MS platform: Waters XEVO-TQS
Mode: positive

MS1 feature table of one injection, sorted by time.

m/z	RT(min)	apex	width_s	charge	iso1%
744.108	9.13	4.1e7	24	-	-
700.576	9.13	4.1e7	22	-	-
832.198	9.13	4.0e7	22	-	-
820.034	9.13	4.0e7	22	-	-
68.616	9.13	4.0e7	20	-	-
671.831	9.13	3.9e7	20	-	-
700.640	9.13	3.8e7	22	-	-
776.566	9.13	3.8e7	18	-	-
788.729	9.13	3.7e7	20	-	-
565.621	9.13	3.6e7	8	-	-
717.285	9.13	3.6e7	22	-	-
672.983	9.13	3.5e7	18	-	-
805.630	9.13	3.5e7	18	-	-
628.745	9.13	3.5e7	18	-	-
612.484	9.13	3.3e7	18	-	-
520.869	9.13	3.1e7	12	-	-
69.000	9.16	5.8e7	20	-	-
68.872	9.16	5.3e7	22	-	-
115.750	9.16	5.3e7	18	-	-
69.128	9.16	5.3e7	24	-	-
69.192	9.16	5.3e7	22	-	-
521.510	9.16	5.2e7	84	-	-
68.936	9.16	5.2e7	24	-	-
69.064	9.16	5.2e7	24	-	-
68.808	9.16	5.1e7	22	-	-
521.381	9.16	5.1e7	24	-	-
521.574	9.16	4.9e7	22	-	-
760.817	9.16	4.9e7	24	-	-
68.744	9.16	4.8e7	24	-	-
115.686	9.16	4.7e7	18	-	-
671.895	9.16	4.7e7	22	-	-
69.256	9.16	4.5e7	24	-	-
759.857	9.16	4.5e7	94	-	-
521.638	9.16	4.4e7	75	-	-
68.680	9.16	4.3e7	22	-	-
672.855	9.16	4.3e7	20	-	-
717.093	9.16	4.2e7	22	-	-
776.310	9.16	4.1e7	18	-	-
543.405	9.16	4.1e7	22	-	-
776.374	9.16	4.1e7	22	-	-
788.025	9.16	3.9e7	24	-	-
717.349	9.16	3.8e7	18	-	-
673.047	9.16	3.7e7	18	-	-
776.502	9.16	3.7e7	22	-	-
832.069	9.16	3.4e7	20	-	-
100.188	9.16	3.4e7	22	-	-
673.111	9.16	3.3e7	14	-	-
821.186	9.16	3.0e7	12	-	-
788.601	9.19	4.6e7	24	-	-
521.702	9.19	4.4e7	22	-	-
657.747	9.19	4.2e7	24	-	-
543.597	9.19	4.1e7	22	-	-
776.246	9.19	4.1e7	20	-	-
776.438	9.19	4.1e7	22	-	-
551.664	9.19	3.9e7	20	-	-
775.990	9.19	3.9e7	18	-	-
565.429	9.19	3.9e7	18	-	-
775.926	9.19	3.7e7	12	-	-
776.118	9.19	3.7e7	20	-	-
565.301	9.19	3.7e7	16	-	-
776.054	9.19	3.5e7	20	-	-
658.451	9.19	3.5e7	22	-	-
565.557	9.19	3.2e7	10	-	-
832.710	9.19	3.2e7	14	-	-
499.486	9.23	4.3e7	24	-	-
499.614	9.23	3.9e7	20	-	-
658.771	9.23	3.9e7	22	-	-
363.432	9.23	3.8e7	8	-	-
658.515	9.23	3.7e7	20	-	-
658.003	9.23	3.7e7	24	-	-
658.579	9.23	3.6e7	20	-	-
658.963	9.23	3.6e7	8	-	-
659.027	9.23	3.6e7	20	-	-
658.323	9.23	3.3e7	14	-	-
144.376	9.33	4.7e7	14	-	-
183.311	9.36	8.5e7	8	-	-
182.478	9.36	8.4e7	8	-	-
147.386	9.36	7.5e7	12	-	-
146.425	9.36	7.1e7	12	-	-
142.135	9.36	6.8e7	8	-	-
141.878	9.36	6.8e7	8	-	-
142.070	9.36	6.3e7	8	-	-
141.814	9.36	6.1e7	8	-	-
139.125	9.36	6.0e7	6	-	-
183.375	9.36	6.0e7	8	-	-
145.465	9.36	5.9e7	14	-	-
142.199	9.36	5.3e7	8	-	-
138.997	9.36	5.3e7	8	-	-
139.189	9.36	5.2e7	8	-	-
138.933	9.36	5.2e7	8	-	-
138.740	9.36	5.1e7	6	-	-
139.061	9.36	4.9e7	8	-	-
139.253	9.36	4.9e7	6	-	-
138.869	9.36	4.9e7	8	-	-
138.804	9.36	4.8e7	8	-	-
137.972	9.36	4.2e7	8	-	-
138.676	9.36	4.0e7	8	-	-
138.036	9.36	4.0e7	8	-	-
138.612	9.36	3.9e7	8	-	-
182.414	9.36	3.7e7	8	-	-
139.317	9.36	3.5e7	8	-	-
137.780	9.36	3.5e7	8	-	-
137.908	9.36	3.4e7	8	-	-
137.652	9.36	3.2e7	6	-	-
138.164	9.36	3.2e7	8	-	-
137.844	9.36	3.2e7	8	-	-
138.100	9.36	3.1e7	8	-	-
138.548	9.36	3.1e7	8	-	-
138.228	9.36	3.1e7	8	-	-
137.716	9.36	3.1e7	8	-	-
141.430	9.36	3.0e7	8	-	-
145.977	9.36	2.9e7	10	-	-
138.292	9.36	2.9e7	6	-	-
145.529	9.36	2.9e7	10	-	-
138.484	9.36	2.8e7	8	-	-
145.913	9.36	2.8e7	8	-	-
146.041	9.36	2.8e7	10	-	-
145.785	9.36	2.7e7	8	-	-
146.169	9.36	2.6e7	10	-	-
146.105	9.36	2.6e7	10	-	-
145.657	9.36	2.6e7	8	-	-
137.588	9.36	2.6e7	8	-	-
146.233	9.36	2.6e7	8	-	-
140.149	9.36	2.4e7	8	-	-
145.593	9.36	2.4e7	8	-	-
97.755	9.36	2.4e7	8	-	-
183.503	9.36	2.3e7	8	-	-
98.011	9.36	2.3e7	8	-	-
328.984	9.36	2.2e7	6	-	-
97.819	9.36	2.2e7	8	-	-
139.381	9.36	2.1e7	8	-	-
97.947	9.36	2.1e7	8	-	-
146.297	9.36	2.1e7	10	-	-
140.213	9.36	2.0e7	8	-	-
98.139	9.36	1.9e7	8	-	-
140.277	9.36	1.9e7	8	-	-
147.514	9.36	1.8e7	8	-	-
139.445	9.36	1.8e7	8	-	-
139.509	9.36	1.8e7	8	-	-
97.691	9.36	1.7e7	8	-	-
98.203	9.36	1.7e7	8	-	-
97.627	9.36	1.7e7	8	-	-
97.499	9.36	1.6e7	8	-	-
98.267	9.36	1.4e7	8	-	-
147.962	9.36	1.3e7	8	-	-
181.838	9.36	1.3e7	6	-	-
148.090	9.36	1.3e7	10	-	-
148.026	9.36	1.3e7	8	-	-
182.350	9.36	1.2e7	8	-	-
267.771	9.36	9.6e6	8	-	-
142.006	9.40	7.2e7	8	-	-
141.942	9.40	6.9e7	8	-	-
141.750	9.40	6.4e7	8	-	-
141.686	9.40	5.9e7	8	-	-
141.622	9.40	5.6e7	8	-	-
141.558	9.40	5.2e7	8	-	-
142.263	9.40	4.9e7	8	-	-
154.878	9.40	4.7e7	8	-	-
155.006	9.40	4.6e7	8	-	-
154.814	9.40	4.2e7	8	-	-
155.070	9.40	4.2e7	8	-	-
155.198	9.40	4.1e7	8	-	-
141.494	9.40	4.1e7	8	-	-
154.750	9.40	4.1e7	8	-	-
154.686	9.40	4.1e7	8	-	-
154.942	9.40	3.8e7	8	-	-
155.134	9.40	3.7e7	8	-	-
154.622	9.40	3.6e7	8	-	-
183.439	9.40	3.5e7	8	-	-
147.450	9.40	3.4e7	10	-	-
155.262	9.40	3.1e7	8	-	-
166.981	9.40	3.1e7	8	-	-
166.917	9.40	3.0e7	8	-	-
154.558	9.40	3.0e7	8	-	-
167.045	9.40	2.9e7	8	-	-
125.997	9.40	2.9e7	8	-	-
142.327	9.40	2.9e7	8	-	-
145.849	9.40	2.8e7	10	-	-
125.933	9.40	2.7e7	8	-	-
167.109	9.40	2.7e7	8	-	-
139.893	9.40	2.7e7	8	-	-
140.021	9.40	2.7e7	8	-	-
166.853	9.40	2.7e7	8	-	-
167.173	9.40	2.6e7	8	-	-
125.869	9.40	2.6e7	8	-	-
166.725	9.40	2.6e7	8	-	-
166.789	9.40	2.6e7	8	-	-
126.061	9.40	2.6e7	8	-	-
126.125	9.40	2.5e7	8	-	-
139.829	9.40	2.5e7	8	-	-
154.494	9.40	2.5e7	8	-	-
140.085	9.40	2.4e7	8	-	-
114.085	9.40	2.4e7	8	-	-
139.765	9.40	2.4e7	8	-	-
98.075	9.40	2.4e7	8	-	-
126.253	9.40	2.4e7	8	-	-
146.361	9.40	2.4e7	8	-	-
139.957	9.40	2.4e7	8	-	-
113.765	9.40	2.4e7	8	-	-
113.893	9.40	2.4e7	8	-	-
